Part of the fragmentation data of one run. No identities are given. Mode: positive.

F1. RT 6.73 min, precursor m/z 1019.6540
1017.6790:56 1017.5892:7 1017.5461:4 1016.6573:8 1015.6714:7 568.3339:5 546.3438:4 545.3347:3 544.3347:20 542.3124:3 540.3649:5 538.3859:3 523.3725:9 522.3464:34 521.3320:4 520.3210:4 519.3180:3 519.2667:2 518.3184:27 502.2789:3 498.3309:2 497.3379:26 496.3352:100 481.3166:3 480.3053:9 480.2729:3 184.0668:10 106.1047:2

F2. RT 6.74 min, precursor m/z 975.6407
498.3689:4 497.3577:28 497.2879:9 497.2574:9 496.3491:100 496.2655:35 478.3473:2 184.0780:11 104.1094:11

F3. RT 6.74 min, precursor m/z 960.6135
482.3174:5 481.3158:27 480.3112:100 463.3073:6 462.3007:23 419.2611:5 340.2943:8 339.2924:38 308.2975:2 216.0663:2

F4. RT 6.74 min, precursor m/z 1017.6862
1017.6861:22 1015.6723:3 940.4380:3 625.4472:4 545.3460:3 544.3315:10 542.3150:5 535.3546:3 534.3386:5 524.3699:3 523.3611:34 523.2929:3 522.3540:91 520.3274:7 519.3119:12 519.2709:3 518.3198:27 502.2922:4 498.3376:12 497.3455:19 496.3385:93 480.3037:6 459.2482:3 410.1205:3 244.1244:3 185.0725:8 184.0729:100 104.1077:19

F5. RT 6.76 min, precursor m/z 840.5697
546.3414:4 545.3386:30 544.3365:100 543.3256:2 542.3245:6 486.2642:7 485.2639:39 339.2879:4 146.9812:10 104.1062:2 86.0952:3

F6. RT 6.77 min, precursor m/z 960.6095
586.2317:3 544.3342:3 523.3509:8 522.3511:19 518.7507:3 518.3174:8 496.3442:6 482.3201:8 481.3090:25 480.3071:100 463.3010:8 462.2978:17 438.3116:3 419.2606:5 366.2260:4 340.2866:15 339.2894:35 339.2169:3 308.2987:5 216.0612:3 212.1008:3 184.0730:26 104.1049:8

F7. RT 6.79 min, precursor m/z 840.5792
546.3403:6 545.3470:18 544.3404:100 544.2623:5 543.3318:11 542.3270:19 541.2054:4 540.2722:5 518.3298:11 486.2786:4 486.2338:4 486.1960:4 485.2536:19 483.2402:19 459.2677:4 454.3398:4 441.2346:4 356.1842:4 339.2892:7 320.8415:3 311.2666:3 148.9842:3 146.9843:16 129.0979:4 111.0818:4 104.1049:21

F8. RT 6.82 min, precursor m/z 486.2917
335.2042:6 315.2888:8 314.2790:29 313.2755:100 257.2480:6 245.0681:4 196.9141:5 193.0266:5 187.0961:5 173.0197:16 159.1158:6 154.9985:13 129.1078:4 119.0869:7 114.0730:5 109.1012:9 109.0617:6 98.9850:26 93.0679:6

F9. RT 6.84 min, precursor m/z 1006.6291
544.3457:11 524.3650:9 523.3560:35 522.3571:100 504.3502:3 184.0718:20 104.1053:6

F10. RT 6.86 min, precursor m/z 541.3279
504.3417:4 504.2734:2 486.2648:11 485.2610:100 475.2088:5 339.2892:8 184.0741:3 146.9801:6 105.1106:4 104.1066:92 86.0977:5

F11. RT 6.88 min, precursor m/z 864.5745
820.4179:3 685.5149:3 546.3667:8 546.1642:3 545.3351:36 544.3329:100 487.2592:3 486.2623:9 485.2635:25 361.2342:3 237.1078:3 173.1269:4 104.1058:38

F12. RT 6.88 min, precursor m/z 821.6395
546.3492:4 544.3433:10 529.2545:7 524.3579:7 523.3497:29 522.3550:100 520.3345:7 519.3301:6 504.3202:5 502.3241:4 485.2159:5 466.2038:5 461.2598:5 459.2520:5 443.2469:6 254.1474:4 184.0719:52 183.1468:4 104.1083:27 86.0727:6

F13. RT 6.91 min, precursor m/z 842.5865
838.4731:3 554.3019:3 546.3281:3 545.3456:32 545.2806:4 544.3386:100 544.2593:5 543.3173:5 542.3205:9 527.2971:3 518.3206:3 503.1932:3 487.2593:4 486.2684:11 485.2579:19 483.2411:9 435.3102:3 379.2855:3 244.0963:3 184.0678:4 129.0997:3 104.1066:53 86.0951:4

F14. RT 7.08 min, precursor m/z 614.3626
611.3488:6 560.3622:6 560.2866:5 551.2576:5 491.1846:5 344.2494:5 342.3105:23 341.3055:100 294.0722:10 293.2084:6 238.1185:6 220.0227:8 177.0952:7 176.0920:18 159.0862:5 158.0806:53 158.0485:6 155.0090:6 141.0801:5 140.0720:12 122.0623:12 86.0606:5

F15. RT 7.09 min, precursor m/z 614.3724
560.3438:7 542.3156:21 421.2751:6 400.3367:6 342.3068:17 341.3022:100 317.1945:13 294.0729:10 279.0767:5 276.0643:6 274.0663:6 249.2589:5 220.0330:14 216.0775:5 204.0791:7 202.0289:7 196.0389:5 194.1052:5 177.0950:7 176.0921:33 159.0854:6 158.0800:74 140.0712:31 129.1043:5 123.0589:5 122.0563:9 110.0578:10 95.0431:5

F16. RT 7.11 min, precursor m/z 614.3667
560.3275:11 543.3258:5 542.3221:13 439.2104:2 369.2403:2 343.3035:3 342.3022:20 342.2646:3 341.3025:100 319.2262:3 317.2107:4 294.0697:5 291.2202:2 276.0536:2 231.0022:3 220.0385:12 202.0284:3 194.0978:3 176.0925:16 159.0834:5 158.0815:33 157.1013:4 141.0701:3 140.0699:21 139.1118:3 122.0596:19 95.0517:5 87.0621:2

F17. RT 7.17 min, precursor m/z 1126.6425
617.3903:5 614.3588:5 570.2897:5 548.2606:8 533.2717:8 527.3117:34 526.3106:100 526.2064:5 509.2998:11 508.2963:39 422.2776:12 421.2702:21 355.2977:6 342.3125:13 341.3052:55 287.0930:7 155.0095:9 106.0512:25

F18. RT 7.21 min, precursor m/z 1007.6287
527.2880:2 526.2930:12 522.3633:3 508.3137:2 504.3025:5 484.3348:5 483.3260:28 482.3250:100 465.3209:8 465.2778:2 464.3156:13 421.2830:6 342.3111:11 341.3081:43 310.3161:3 106.0506:3

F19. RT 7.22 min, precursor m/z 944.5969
611.1968:2 485.3002:3 484.3430:6 484.2969:3 483.3323:28 482.3279:100 466.3070:4 465.3290:3 464.3198:27 462.2987:3 461.2672:3 460.3617:3 422.2317:2 421.2825:5 421.2278:3 343.3083:3 342.3155:12 342.2765:7 341.3073:68 341.2278:5 338.3001:2 332.1280:2 216.0665:3 142.0245:4

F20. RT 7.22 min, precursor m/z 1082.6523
622.0742:4 504.2800:5 484.3125:5 483.3838:4 483.3333:30 483.2481:4 482.3292:100 465.3278:11 464.3198:26 464.2228:3 421.1090:3 342.3216:4 342.2760:3 341.3089:13 314.1657:5 313.1523:15 244.0938:3 216.0713:3 195.1021:3

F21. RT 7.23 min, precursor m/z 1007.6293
548.3062:3 547.3602:3 546.3535:9 527.3147:3 526.3812:2 526.3111:10 526.2854:11 525.3772:15 524.3711:29 522.3497:3 496.3405:3 484.3258:5 483.3289:20 482.3245:100 465.3220:4 464.3127:19 422.2623:3 421.2662:3 342.3058:6 341.3029:33 184.0732:27

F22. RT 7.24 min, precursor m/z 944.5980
485.2548:5 484.3331:8 483.3269:24 482.3192:100 482.1940:2 466.3057:2 465.3262:6 464.3089:25 421.2683:7 343.3109:5 342.3051:14 341.3028:65 337.2700:5 310.3020:3 216.0618:7 183.0449:2

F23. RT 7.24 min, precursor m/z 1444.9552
965.6448:7 964.6510:6 963.6485:8 963.5930:6 759.6108:4 546.3411:8 524.3871:10 524.3538:4 505.3194:4 504.3084:14 484.3436:4 483.3215:24 482.3230:100 482.2497:7 389.2854:4 341.2998:5 104.1075:4

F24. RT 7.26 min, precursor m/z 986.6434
527.3111:2 526.3801:4 526.3090:8 525.3734:17 524.3701:71 508.3065:5 504.3045:4 421.2706:9 342.3115:3 341.3029:13 185.0738:4 184.0723:100 184.0404:3 106.0500:2

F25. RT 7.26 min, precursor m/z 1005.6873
548.3689:3 548.2983:3 547.3586:14 546.3505:100 544.3300:3 542.3243:3 526.3734:9 526.3022:4 525.3777:19 524.3697:86 518.3215:3 508.2917:3 506.3567:2 488.2790:2 487.2810:15 483.3253:2 482.3232:37 482.2727:2 464.3094:5 421.2740:4 342.3112:4 341.3044:11 341.2654:3 258.1115:3 185.0758:5 184.0725:78 104.1070:7

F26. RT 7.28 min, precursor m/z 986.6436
527.3192:3 526.3690:5 526.3125:13 525.3765:25 524.3706:70 508.3039:5 506.3675:3 421.2681:5 342.3048:3 341.3051:17 185.0777:4 184.0738:100 106.0500:3

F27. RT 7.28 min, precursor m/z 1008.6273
549.2829:2 548.3550:5 548.2973:14 547.3563:27 546.3500:100 544.3652:3 526.3005:3 525.3762:10 524.3718:36 508.3001:3 488.2815:3 487.2843:13 483.3279:3 482.3232:8 482.2539:2 421.2616:2 342.3018:2 341.3069:8 185.0833:3 184.0737:34 104.1038:3

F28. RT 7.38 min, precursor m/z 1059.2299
1050.7423:5 1049.7814:9 1049.7291:5 1048.8186:3 1048.7406:38 1047.7250:50 1047.5936:4 548.3752:6 547.3473:11 546.3480:17 546.2492:3 526.3832:5 525.3680:26 524.3694:100 524.2709:2 184.0699:3 104.1063:9

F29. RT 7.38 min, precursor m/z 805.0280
547.3539:28 546.3495:100 546.2807:8 524.3677:16 487.2821:14 482.3300:5 338.2796:5 105.1053:4 104.1064:88

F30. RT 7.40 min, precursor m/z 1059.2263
1050.7209:6 1049.7611:16 1049.7079:6 1048.7354:50 1047.7223:49 627.4707:7 548.3568:6 547.3489:17 546.3502:57 546.2879:7 526.3705:6 525.3791:31 524.3687:100 106.1035:6 104.1067:12

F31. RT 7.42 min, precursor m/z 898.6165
548.3625:8 547.3531:33 546.3524:100 546.2310:3 488.2762:5 487.2759:23 184.0791:3 105.1106:3 104.1069:29

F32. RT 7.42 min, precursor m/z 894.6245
548.3533:3 547.3538:28 546.3505:100 546.2641:4 544.3492:2 519.2052:2 488.2825:7 487.2766:23 487.2186:3 337.2772:3 296.9510:2 104.1046:17

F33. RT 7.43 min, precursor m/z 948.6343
733.6948:3 563.2759:2 547.3466:4 546.3508:7 526.3804:6 525.3708:30 524.3694:100 524.2629:3 524.1944:2 506.3466:6 487.2848:3 485.2568:3 421.2704:3 326.2402:3 260.2016:3 224.0631:2 197.1278:3 184.0713:19 183.0436:3 104.1059:17 84.0462:2

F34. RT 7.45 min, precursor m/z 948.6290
599.1711:5 563.3362:5 547.3443:5 546.3909:6 526.3685:6 525.3733:33 525.3077:5 524.3687:100 523.3525:7 501.2125:5 472.1494:5 432.0926:5 247.0525:6 184.0753:24 104.1058:18 86.0993:5

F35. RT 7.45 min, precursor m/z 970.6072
548.3606:11 547.3557:20 547.3023:5 546.3506:100 526.2518:5 524.3690:6 507.2389:4 489.3025:4 488.2730:4 487.2739:11 335.2060:4 198.0990:4 185.1286:5 120.0790:5 105.1162:4 104.1039:22

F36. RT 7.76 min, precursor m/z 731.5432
478.1566:2 401.2776:2 381.2425:2 379.2717:3 378.2694:22 378.2167:2 377.2661:100 357.2309:3 337.2798:2 313.2722:3 184.0725:36 179.0387:2 124.9970:2

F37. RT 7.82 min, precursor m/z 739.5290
739.5259:100 413.1988:11 411.1976:14 409.2019:16 403.2629:7 383.2482:7 378.2658:9 371.1660:6 339.1800:7 337.2732:14 336.1877:9 335.1675:37 334.1742:8 285.0658:8 275.0359:6 271.0570:7 264.2392:22 263.2354:37 257.0326:7 246.2388:6 245.2255:28 215.0149:6 207.1748:7 189.1661:9 184.0739:17 165.1593:7 161.1270:7 109.1053:11

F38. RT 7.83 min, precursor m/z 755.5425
442.2490:6 402.2679:38 402.2072:10 401.2656:100 399.2408:12 378.2794:8 377.2643:41 365.0938:6 337.2781:7 211.0863:5 184.0723:16 184.0553:13

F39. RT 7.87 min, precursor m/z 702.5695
393.2320:4 379.2853:4 378.2706:9 377.2643:48 363.2513:4 350.3119:6 349.2882:11 348.2864:100 347.1944:11 184.0754:13 144.0071:4

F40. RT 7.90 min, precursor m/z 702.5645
378.2708:7 377.2710:41 349.2932:21 348.2895:100 348.1817:4 335.1459:2 184.0770:10 183.0413:2

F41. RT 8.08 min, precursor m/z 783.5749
405.2890:2 404.2866:32 403.2833:100 185.0793:2 184.0735:52

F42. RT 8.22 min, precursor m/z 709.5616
381.2922:4 380.2858:17 379.2795:78 377.2635:12 355.2652:5 354.2718:21 354.2091:5 353.2646:100 353.2101:22 353.1240:2

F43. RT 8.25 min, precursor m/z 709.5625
420.2860:3 382.3096:4 381.2920:4 380.2869:19 380.2327:7 380.1574:4 379.2809:100 379.2116:17 379.1730:3 378.8510:3 377.2560:6 377.2302:5 361.1672:3 354.2670:20 353.2672:97 353.0745:3 352.2406:4 352.2064:3 351.2711:3 351.2361:9 349.2059:11 349.1443:4 217.0378:3 184.0550:3 173.1382:3

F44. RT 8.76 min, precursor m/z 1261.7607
368.1418:2 367.1418:22 366.1393:100 204.0868:22 186.0745:5

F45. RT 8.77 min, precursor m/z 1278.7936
834.5618:3 368.1452:9 367.1386:16 366.1374:100 353.2694:3 331.1002:3 204.0852:13 186.0774:7

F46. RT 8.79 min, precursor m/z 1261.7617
368.1440:3 367.1417:16 366.1381:100 205.0896:3 204.0876:15 186.0772:5

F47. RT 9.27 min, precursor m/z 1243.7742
912.4104:5 879.4136:5 780.5405:6 547.6436:6 536.5184:9 368.1477:8 367.1378:20 366.1408:100 204.0906:12

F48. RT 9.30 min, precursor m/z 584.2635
557.9777:4 462.2185:4 349.1421:3 301.1509:12 300.1407:21 299.1373:100 287.1317:12 286.1335:35 286.0657:3 279.0402:4 271.1071:4 269.0996:4 255.0004:4 253.1337:4 253.0910:4 246.9249:4 227.1136:12 227.0918:6 226.1130:3 213.1018:4 211.0900:8 211.0713:4 199.0898:4 197.1144:6 182.9216:3 171.0530:4 164.1512:3 93.0729:3

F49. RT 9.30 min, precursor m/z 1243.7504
536.5027:5 526.3870:3 383.3406:3 368.1461:9 367.1463:15 366.1406:100 366.0787:5 222.0956:5 205.0929:7 204.0849:20 186.0803:8 186.0576:3

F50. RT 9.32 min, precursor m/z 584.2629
300.1420:18 299.1377:100 287.1352:5 286.1294:24 271.1478:3 271.1088:5 269.1091:3 227.1082:6 226.1041:2 225.1041:2 211.0894:3 210.0897:3 209.0840:2 198.0720:2 155.0130:2

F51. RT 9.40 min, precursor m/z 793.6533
450.3317:27 449.3247:100 449.2572:4 423.9148:3 368.3106:3 367.3149:27 294.2260:4 242.1982:4 187.0258:3 184.0678:4 145.1049:3

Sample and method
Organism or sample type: Mus musculus
Mass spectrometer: maXis
Preparation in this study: Frozen tissue extracted with methanol-water (7:3), sulfadimethoxine internal standard; reverse phase C18 LC, ESI positive, maXis Impact HD QTOF.
Sample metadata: extract: methanol-water (7:3); health: healthy; treatment: gavage of Glycocholic acid; background: antibiotic treated (ampicillin, vancomycin, neomycin, metronidazole); method: C18 reverse phase, ESI positive, maXis Impact HD; material: jejunum
Project: Antibiotic Mice All Tissue
MassIVE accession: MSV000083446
